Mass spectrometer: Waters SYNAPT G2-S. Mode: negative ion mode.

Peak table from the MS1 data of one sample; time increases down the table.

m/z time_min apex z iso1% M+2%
458.776 10.04 2.2e2 - - -
824.725 10.04 2.2e2 - - -
198.864 10.12 2.6e2 - - -
780.722 10.18 3.6e2 - - -
662.815 10.18 2.9e2 - - -
841.685 10.18 2.1e2 - - -
258.913 10.25 4.4e2 - - -
142.926 10.25 3.7e2 - - -
714.765 10.25 2.7e2 - - -
433.060 10.25 2.3e2 - - -
848.732 10.25 2.0e2 - - -
326.186 10.25 2.0e2 - - -
364.859 10.31 5.1e2 - - -
365.140 10.31 4.0e2 - - -
578.862 10.31 3.4e2 - - -
294.181 10.31 2.2e2 - - -
311.200 10.31 1.9e2 - - -
197.962 10.31 1.8e2 - - -
448.817 10.31 1.6e2 - - -
656.882 10.39 4.9e2 - - -
328.808 10.39 3.9e2 - - -
537.887 10.39 3.4e2 - - -
100.925 10.39 3.1e2 - - -
738.759 10.39 3.1e2 - - -
296.871 10.39 2.5e2 - - -
151.012 10.39 2.0e2 - - -
263.959 10.39 2.0e2 - - -
172.942 10.39 1.9e2 - - -
348.884 10.45 7.0e2 - - -
668.758 10.45 4.7e2 - - -
848.712 10.45 2.8e2 - - -
238.814 10.45 2.4e2 - - -
313.835 10.45 2.3e2 - - -
805.733 10.45 2.2e2 - - -
736.749 10.51 5.3e2 - - -
432.855 10.51 3.8e2 - - -
816.774 10.51 3.6e2 - - -
360.973 10.51 3.1e2 - - -
236.960 10.51 2.7e2 - - -
202.858 10.51 1.6e2 - - -
748.784 10.59 4.3e2 - - -
205.937 10.59 2.3e2 - - -
177.904 10.59 1.9e2 - - -
678.800 10.64 6.1e2 - - -
390.881 10.64 5.1e2 - - -
710.745 10.64 4.8e2 - - -
265.903 10.64 4.2e2 - - -
680.799 10.64 3.6e2 - - -
172.957 10.64 2.5e2 - - -
521.910 10.64 2.2e2 - - -
726.712 10.64 1.8e2 - - -
149.994 10.72 3.2e2 - - -
705.801 10.72 2.7e2 - - -
142.929 10.72 2.6e2 - - -
141.924 10.78 5.1e2 - - -
798.718 10.78 4.4e2 - - -
584.810 10.78 2.8e2 - - -
138.019 10.78 2.8e2 - - -
453.924 10.78 2.7e2 - - -
132.868 10.78 1.7e2 - - -
432.850 10.86 6.4e2 - - -
830.744 10.86 4.6e2 - - -
333.924 10.86 3.3e2 - - -
612.808 10.86 3.1e2 - - -
758.817 10.86 3.0e2 - - -
814.690 10.86 2.3e2 - - -
596.882 10.86 2.2e2 - - -
766.757 10.86 2.0e2 - - -
644.750 10.86 1.3e2 - - -
385.936 10.92 4.5e2 - - -
402.907 10.92 4.4e2 - - -
836.683 10.92 2.9e2 - - -
773.792 10.92 2.7e2 - - -
738.739 10.92 2.0e2 - - -
444.934 10.92 1.8e2 - - -
844.711 10.92 1.8e2 - - -
840.698 10.92 1.7e2 - - -
434.851 10.92 1.6e2 - - -
813.722 10.92 1.6e2 - - -
206.899 10.98 4.7e2 - - -
516.819 10.98 3.9e2 - - -
364.864 10.98 3.0e2 - - -
752.727 10.98 2.6e2 - - -
225.956 10.98 2.3e2 - - -
185.007 10.98 1.5e2 - - -
842.775 11.05 4.3e2 - - -
125.929 11.05 3.2e2 - - -
333.936 11.05 2.8e2 - - -
101.941 11.05 1.9e2 - - -
458.866 11.11 5.9e2 - - -
426.836 11.11 3.4e2 - - -
792.763 11.11 2.6e2 - - -
444.890 11.11 2.3e2 - - -
263.959 11.11 1.5e2 - - -
642.762 11.19 3.8e2 - - -
569.831 11.19 3.4e2 - - -
766.768 11.19 2.5e2 - - -
448.821 11.19 2.4e2 - - -
774.795 11.25 5.1e2 - - -
680.801 11.25 3.0e2 - - -
